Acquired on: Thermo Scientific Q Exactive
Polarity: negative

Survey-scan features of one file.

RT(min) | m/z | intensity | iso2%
14.59 | 161.035 | 5.0e4 | -
14.61 | 224.165 | 4.5e5 | -
14.61 | 278.986 | 4.1e5 | -
14.61 | 140.997 | 3.7e5 | -
14.61 | 352.945 | 2.4e5 | -
14.61 | 156.001 | 2.3e5 | -
14.61 | 155.065 | 1.5e5 | -
14.61 | 384.950 | 1.2e5 | -
14.61 | 99.037 | 1.2e5 | -
14.61 | 136.991 | 1.2e5 | -
14.61 | 235.181 | 1.0e5 | -
14.61 | 156.005 | 1.0e5 | -
14.61 | 197.993 | 9.2e4 | -
14.61 | 466.953 | 7.4e4 | -
14.61 | 257.015 | 7.0e4 | -
14.61 | 338.998 | 5.7e4 | -
14.61 | 254.961 | 5.0e4 | -
14.61 | 130.060 | 4.6e4 | -
14.64 | 166.983 | 3.8e5 | -
14.64 | 299.006 | 3.4e5 | -
14.64 | 426.960 | 2.4e5 | -
14.64 | 140.992 | 1.8e5 | -
14.64 | 434.948 | 1.8e5 | -
14.64 | 227.004 | 1.1e5 | -
14.64 | 176.044 | 7.0e4 | -
14.66 | 197.048 | 3.2e5 | -
14.66 | 516.950 | 2.3e5 | -
14.66 | 352.212 | 1.9e5 | -
14.66 | 262.876 | 1.2e5 | -
14.66 | 140.980 | 1.1e5 | -
14.66 | 507.006 | 8.8e4 | -
14.66 | 483.965 | 8.4e4 | -
14.66 | 282.057 | 6.1e4 | -
14.66 | 630.958 | 5.8e4 | -
14.68 | 140.998 | 4.0e5 | -
14.68 | 180.037 | 3.5e5 | -
14.68 | 201.020 | 2.6e5 | -
14.68 | 508.963 | 2.0e5 | -
14.68 | 754.973 | 1.8e5 | -
14.68 | 283.028 | 1.8e5 | -
14.68 | 225.994 | 1.7e5 | -
14.68 | 524.994 | 1.6e5 | -
14.68 | 375.178 | 1.6e5 | -
14.68 | 137.027 | 1.6e5 | -
14.68 | 156.998 | 1.4e5 | -
14.68 | 313.171 | 1.3e5 | -
14.68 | 268.041 | 1.1e5 | -
14.68 | 156.027 | 1.1e5 | -
14.68 | 638.947 | 1.0e5 | -
14.68 | 140.798 | 8.8e4 | -
14.68 | 395.173 | 8.0e4 | -
14.71 | 658.975 | 4.4e5 | -
14.71 | 590.966 | 2.3e5 | -
14.71 | 565.968 | 1.8e5 | -
14.71 | 198.975 | 1.8e5 | -
14.71 | 576.972 | 1.8e5 | -
14.71 | 267.090 | 1.3e5 | -
14.71 | 330.999 | 1.2e5 | -
14.71 | 263.147 | 1.2e5 | -
14.71 | 432.047 | 1.1e5 | -
14.71 | 97.026 | 5.0e4 | -
14.73 | 442.992 | 3.8e5 | -
14.73 | 425.004 | 2.4e5 | -
14.73 | 688.972 | 2.0e5 | -
14.73 | 672.970 | 1.9e5 | -
14.73 | 884.955 | 1.7e5 | -
14.73 | 318.067 | 1.3e5 | -
14.73 | 181.087 | 1.3e5 | -
14.73 | 99.038 | 9.5e4 | -
14.73 | 681.960 | 6.9e4 | -
14.75 | 598.954 | 4.1e5 | -
14.75 | 329.987 | 3.2e5 | -
14.75 | 592.027 | 2.8e5 | -
14.75 | 524.966 | 2.4e5 | -
14.75 | 463.012 | 2.4e5 | -
14.75 | 639.954 | 2.0e5 | -
14.75 | 265.074 | 1.9e5 | -
14.75 | 155.032 | 1.8e5 | -
14.75 | 927.968 | 1.8e5 | -
14.75 | 606.970 | 1.7e5 | -
14.75 | 623.982 | 1.7e5 | -
14.75 | 676.993 | 1.4e5 | -
14.75 | 365.031 | 1.1e5 | -
14.75 | 364.978 | 7.6e4 | -
14.75 | 451.982 | 6.6e4 | -
14.75 | 633.978 | 6.0e4 | -
14.75 | 589.010 | 5.5e4 | -
14.78 | 141.041 | 4.1e5 | -
14.78 | 118.969 | 3.6e5 | -
14.78 | 669.478 | 3.3e5 | -
14.78 | 822.980 | 3.0e5 | -
14.78 | 141.048 | 2.8e5 | -
14.78 | 904.983 | 2.5e5 | -
14.78 | 885.963 | 2.4e5 | -
14.78 | 390.000 | 2.1e5 | -
14.78 | 554.489 | 2.0e5 | -
14.78 | 836.974 | 1.8e5 | -
14.78 | 966.956 | 1.3e5 | -
14.78 | 447.034 | 1.3e5 | -
14.78 | 345.221 | 1.3e5 | -
14.78 | 364.060 | 5.6e4 | -
14.80 | 512.986 | 3.7e5 | -
14.80 | 343.001 | 3.1e5 | -
14.80 | 381.009 | 2.4e5 | -
14.80 | 157.011 | 2.3e5 | -
14.80 | 647.971 | 2.3e5 | -
14.80 | 344.812 | 1.7e5 | -
14.80 | 802.951 | 1.6e5 | -
14.80 | 815.942 | 7.2e4 | -
14.80 | 350.044 | 6.4e4 | -
14.82 | 140.992 | 4.5e5 | -
14.82 | 141.040 | 4.4e5 | -
14.82 | 545.971 | 4.2e5 | -
14.82 | 504.970 | 2.8e5 | -
14.82 | 140.985 | 2.3e5 | -
14.82 | 803.961 | 2.1e5 | -
14.82 | 967.965 | 2.0e5 | -
14.82 | 729.974 | 2.0e5 | -
14.82 | 344.810 | 1.9e5 | -
14.82 | 504.995 | 1.7e5 | -
14.82 | 307.997 | 1.6e5 | -
14.82 | 915.986 | 1.5e5 | -
14.82 | 636.018 | 7.3e4 | -
14.82 | 426.736 | 6.0e4 | -
14.85 | 710.479 | 4.2e5 | -
14.85 | 699.000 | 3.6e5 | -
14.85 | 731.011 | 3.1e5 | -
14.85 | 740.978 | 2.7e5 | -
14.85 | 471.008 | 2.2e5 | -
14.85 | 721.958 | 1.9e5 | -
14.85 | 141.123 | 1.8e5 | -
14.85 | 534.994 | 1.7e5 | -
14.85 | 664.983 | 1.7e5 | -
14.85 | 374.013 | 1.6e5 | -
14.85 | 203.032 | 1.6e5 | -
14.85 | 942.995 | 1.6e5 | -
14.87 | 837.995 | 2.3e5 | -
14.87 | 813.014 | 1.8e5 | -
14.87 | 258.047 | 9.4e4 | -
14.89 | 755.993 | 2.3e5 | -
14.89 | 282.975 | 1.6e5 | -
14.89 | 673.990 | 1.6e5 | -
14.91 | 914.984 | 4.3e5 | -
14.91 | 860.994 | 4.0e5 | -
14.91 | 863.005 | 2.6e5 | -
14.91 | 879.498 | 2.2e5 | -
14.91 | 563.514 | 1.8e5 | -
14.91 | 113.993 | 1.6e5 | -
14.91 | 141.235 | 1.3e5 | -
14.91 | 714.428 | 9.0e4 | -
14.91 | 608.989 | 7.0e4 | -
14.94 | 633.540 | 2.9e5 | -
14.94 | 717.017 | 2.6e5 | -
14.94 | 701.022 | 2.4e5 | -
14.94 | 183.013 | 1.9e5 | -
14.96 | 362.981 | 3.9e5 | -
14.96 | 308.030 | 3.9e5 | -
14.96 | 635.990 | 3.8e5 | -
14.96 | 659.000 | 3.6e5 | -
14.96 | 628.476 | 3.1e5 | -
14.96 | 621.007 | 2.2e5 | -
14.96 | 554.014 | 2.2e5 | -
14.96 | 345.219 | 1.9e5 | -
14.98 | 718.046 | 3.4e5 | -
14.98 | 826.014 | 3.2e5 | -
14.98 | 880.547 | 1.9e5 | -
14.98 | 304.962 | 1.8e5 | -
14.98 | 851.527 | 1.0e5 | -
14.98 | 710.980 | 8.1e4 | -
14.98 | 756.982 | 7.2e4 | -
15.01 | 944.506 | 4.1e5 | -
15.01 | 632.531 | 2.9e5 | -
15.01 | 915.486 | 2.2e5 | -
15.01 | 703.511 | 2.2e5 | -
15.01 | 715.648 | 2.2e5 | -
15.01 | 292.003 | 1.1e5 | -
15.01 | 100.009 | 5.5e4 | -
15.03 | 905.009 | 4.1e5 | -
15.03 | 710.480 | 3.5e5 | -
15.03 | 155.032 | 2.2e5 | -
15.03 | 319.038 | 8.2e4 | -
15.03 | 389.005 | 7.9e4 | -
15.04 | 955.986 | 4.4e5 | -
15.04 | 563.012 | 3.9e5 | -
15.04 | 933.025 | 3.8e5 | -
15.04 | 974.028 | 2.7e5 | -
15.04 | 226.027 | 2.3e5 | -
15.04 | 125.993 | 1.1e5 | -
15.04 | 662.999 | 9.6e4 | -
15.05 | 124.001 | 4.5e5 | -
15.05 | 908.017 | 2.7e5 | -
15.05 | 605.016 | 2.4e5 | -
15.05 | 387.784 | 1.8e5 | -
15.05 | 209.999 | 1.7e5 | -
15.06 | 798.545 | 2.0e5 | -
15.06 | 662.508 | 1.8e5 | -
15.06 | 469.706 | 1.1e5 | -
15.06 | 93.476 | 6.3e4 | -
15.07 | 673.027 | 3.4e5 | -
15.07 | 280.978 | 2.9e5 | -
15.07 | 388.273 | 2.3e5 | -
15.07 | 714.424 | 2.0e5 | -
15.07 | 949.522 | 1.7e5 | -
15.07 | 374.005 | 1.7e5 | -
15.07 | 221.030 | 6.4e4 | -
15.08 | 744.512 | 3.1e5 | -
15.08 | 945.008 | 2.0e5 | -
15.08 | 769.524 | 1.2e5 | -
15.09 | 785.013 | 3.7e5 | -
15.09 | 621.997 | 1.3e5 | -
15.09 | 224.165 | 7.7e4 | -
15.09 | 80.925 | 6.1e4 | -
15.10 | 810.023 | 4.5e5 | -
15.10 | 826.014 | 4.4e5 | -
15.10 | 128.004 | 2.8e5 | -
15.10 | 757.542 | 2.0e5 | -
15.10 | 800.048 | 2.0e5 | -
15.10 | 306.198 | 1.8e5 | -
15.10 | 95.025 | 5.4e4 | -
15.11 | 987.011 | 2.9e5 | -
15.11 | 919.998 | 2.6e5 | -
15.11 | 305.855 | 2.3e5 | -
15.11 | 155.032 | 2.2e5 | -
15.11 | 82.002 | 2.1e5 | -
15.11 | 577.547 | 1.5e5 | -
15.11 | 586.998 | 8.6e4 | -
15.12 | 867.016 | 3.8e5 | -
15.12 | 662.009 | 3.6e5 | -
15.12 | 636.043 | 3.5e5 | -
15.12 | 908.017 | 3.0e5 | -
15.12 | 140.982 | 2.8e5 | -
15.12 | 141.047 | 2.3e5 | -
15.12 | 504.995 | 1.9e5 | -
15.12 | 222.982 | 8.2e4 | -
15.13 | 963.050 | 3.7e5 | -
15.13 | 619.019 | 3.2e5 | -
15.13 | 880.546 | 2.1e5 | -
15.13 | 388.275 | 1.7e5 | -
15.13 | 669.001 | 1.6e5 | -
15.13 | 142.966 | 1.2e5 | -
15.13 | 386.939 | 8.9e4 | -
15.13 | 304.966 | 8.7e4 | -
15.13 | 97.026 | 7.2e4 | -
15.13 | 796.323 | 7.2e4 | -
15.13 | 97.025 | 5.2e4 | -
15.14 | 632.525 | 3.4e5 | -
15.14 | 781.003 | 3.0e5 | -
15.14 | 305.085 | 8.6e4 | -
15.14 | 699.502 | 8.5e4 | -
15.15 | 144.024 | 4.0e5 | -
15.15 | 674.538 | 3.9e5 | -
15.15 | 537.015 | 3.7e5 | -
15.15 | 82.003 | 2.7e5 | -
15.15 | 714.432 | 2.1e5 | -
15.15 | 892.527 | 1.8e5 | -
15.15 | 636.017 | 1.7e5 | -
15.16 | 769.523 | 2.5e5 | -
15.16 | 183.013 | 1.8e5 | -
15.16 | 85.595 | 8.9e4 | -
15.16 | 222.972 | 5.1e4 | -
15.17 | 897.495 | 4.1e5 | -
15.17 | 757.041 | 4.0e5 | -
15.17 | 751.481 | 3.4e5 | -
15.17 | 633.537 | 3.2e5 | -
15.17 | 863.005 | 2.7e5 | -
15.17 | 158.939 | 2.6e5 | -
15.17 | 306.196 | 2.5e5 | -
15.17 | 691.185 | 2.3e5 | -
15.17 | 125.993 | 1.0e5 | -
15.17 | 662.510 | 1.0e5 | -
15.17 | 319.038 | 8.7e4 | -
15.18 | 915.484 | 1.9e5 | -
15.18 | 444.984 | 1.6e5 | -
15.18 | 113.993 | 7.9e4 | -
15.18 | 627.018 | 6.8e4 | -
15.18 | 292.003 | 6.1e4 | -
15.19 | 985.506 | 3.3e5 | -
15.19 | 486.006 | 1.6e5 | -
15.19 | 404.003 | 7.0e4 | -
15.20 | 874.485 | 2.3e5 | -
15.20 | 185.076 | 2.0e5 | -
15.20 | 140.009 | 2.0e5 | -
15.20 | 933.529 | 9.5e4 | -
15.20 | 908.518 | 9.0e4 | -
15.20 | 966.956 | 5.8e4 | -
15.21 | 141.041 | 4.1e5 | -
15.21 | 955.985 | 3.4e5 | -
15.21 | 837.995 | 2.4e5 | -
15.21 | 813.014 | 1.9e5 | -
15.21 | 669.001 | 7.8e4 | -
15.21 | 938.971 | 7.7e4 | -
15.22 | 731.012 | 2.9e5 | -
15.22 | 895.016 | 7.2e4 | -
15.22 | 715.980 | 6.2e4 | -
15.23 | 553.987 | 3.8e5 | -
15.23 | 833.483 | 3.4e5 | -
15.23 | 141.042 | 2.2e5 | -
15.23 | 647.970 | 1.7e5 | -
15.23 | 344.812 | 1.4e5 | -
15.23 | 756.982 | 7.6e4 | -
15.23 | 223.058 | 7.6e4 | -
15.23 | 330.999 | 6.3e4 | -
15.23 | 524.994 | 5.1e4 | -
15.24 | 347.019 | 3.4e5 | -
15.24 | 669.478 | 2.5e5 | -
15.24 | 740.978 | 2.2e5 | -
15.24 | 429.022 | 2.1e5 | -
15.24 | 721.957 | 2.0e5 | -
15.24 | 967.966 | 1.9e5 | -
15.24 | 534.993 | 1.5e5 | -
15.24 | 845.965 | 1.4e5 | -
15.24 | 545.014 | 6.6e4 | -
15.24 | 512.986 | 3.5e5 | -
15.24 | 822.981 | 2.3e5 | -
15.24 | 729.974 | 1.4e5 | -
15.25 | 635.990 | 2.8e5 | -
15.25 | 628.476 | 1.8e5 | -
15.25 | 710.980 | 1.5e5 | -
15.25 | 412.991 | 1.5e5 | -
15.25 | 365.031 | 1.2e5 | -
15.25 | 180.931 | 1.2e5 | -
15.25 | 592.975 | 1.2e5 | -
15.26 | 762.960 | 4.4e5 | -
15.26 | 658.975 | 3.8e5 | -
15.26 | 545.971 | 3.6e5 | -
15.26 | 885.964 | 2.1e5 | -
15.26 | 238.994 | 1.9e5 | -
15.26 | 688.972 | 1.6e5 | -
15.26 | 360.989 | 1.5e5 | -
15.26 | 156.998 | 1.4e5 | -
15.26 | 802.952 | 1.2e5 | -
15.26 | 99.038 | 1.2e5 | -
15.26 | 524.966 | 1.1e5 | -
15.26 | 113.993 | 5.2e4 | -
15.26 | 346.011 | 4.5e4 | -
15.26 | 404.997 | 4.4e4 | -
15.27 | 598.954 | 3.3e5 | -
15.27 | 329.987 | 2.5e5 | -
15.27 | 565.968 | 1.8e5 | -
15.27 | 224.999 | 1.6e5 | -
15.27 | 442.992 | 1.4e5 | -
15.27 | 606.969 | 1.3e5 | -
15.27 | 546.473 | 1.1e5 | -
15.27 | 278.986 | 1.1e5 | -
15.27 | 457.181 | 4.2e4 | -
15.28 | 390.000 | 4.2e5 | -
15.28 | 307.997 | 3.6e5 | -
15.28 | 183.013 | 1.6e5 | -
15.28 | 343.001 | 1.5e5 | -
15.28 | 263.148 | 1.4e5 | -
15.28 | 375.178 | 1.2e5 | -
15.28 | 720.949 | 1.1e5 | -
15.28 | 638.946 | 1.1e5 | -
15.28 | 212.090 | 4.2e4 | -
15.29 | 225.994 | 3.9e5 | -
15.29 | 201.020 | 2.3e5 | -
15.29 | 504.970 | 2.2e5 | -
15.29 | 381.009 | 1.9e5 | -
15.29 | 265.074 | 1.7e5 | -
15.29 | 186.038 | 1.5e5 | -
15.29 | 576.972 | 1.4e5 | -
15.29 | 137.027 | 1.4e5 | -
15.29 | 181.087 | 1.3e5 | -
15.29 | 99.037 | 1.2e5 | -
15.29 | 763.963 | 9.5e4 | -
15.29 | 681.961 | 8.6e4 | -
15.30 | 180.037 | 4.0e5 | -
15.30 | 236.065 | 3.4e5 | -
15.30 | 352.212 | 1.6e5 | -
15.30 | 267.090 | 1.2e5 | -
15.30 | 494.969 | 1.0e5 | -
15.30 | 101.006 | 8.9e4 | -
15.30 | 557.952 | 8.6e4 | -
15.30 | 258.047 | 8.2e4 | -
15.30 | 221.154 | 7.2e4 | -
15.30 | 508.963 | 7.2e4 | -
15.30 | 222.030 | 7.1e4 | -
15.30 | 786.921 | 6.5e4 | -
15.30 | 447.034 | 6.2e4 | -
15.31 | 116.071 | 3.9e5 | -
15.31 | 166.983 | 3.9e5 | -
15.31 | 197.048 | 2.8e5 | -
15.31 | 118.051 | 1.9e5 | -
15.31 | 141.052 | 1.5e5 | -
15.31 | 227.004 | 1.4e5 | -
15.31 | 235.181 | 1.2e5 | -
15.31 | 149.055 | 1.1e5 | -
15.31 | 215.014 | 9.2e4 | -
15.31 | 639.954 | 9.2e4 | -
15.31 | 140.009 | 8.5e4 | -
15.31 | 483.965 | 8.3e4 | -
15.31 | 141.236 | 7.9e4 | -
15.31 | 117.001 | 6.8e4 | -
15.31 | 463.969 | 6.1e4 | -
15.31 | 141.054 | 5.7e4 | -
15.31 | 176.044 | 5.7e4 | -
15.32 | 516.950 | 2.3e5 | -
15.32 | 434.948 | 2.1e5 | -
15.32 | 283.028 | 2.0e5 | -
15.32 | 100.009 | 1.8e5 | -
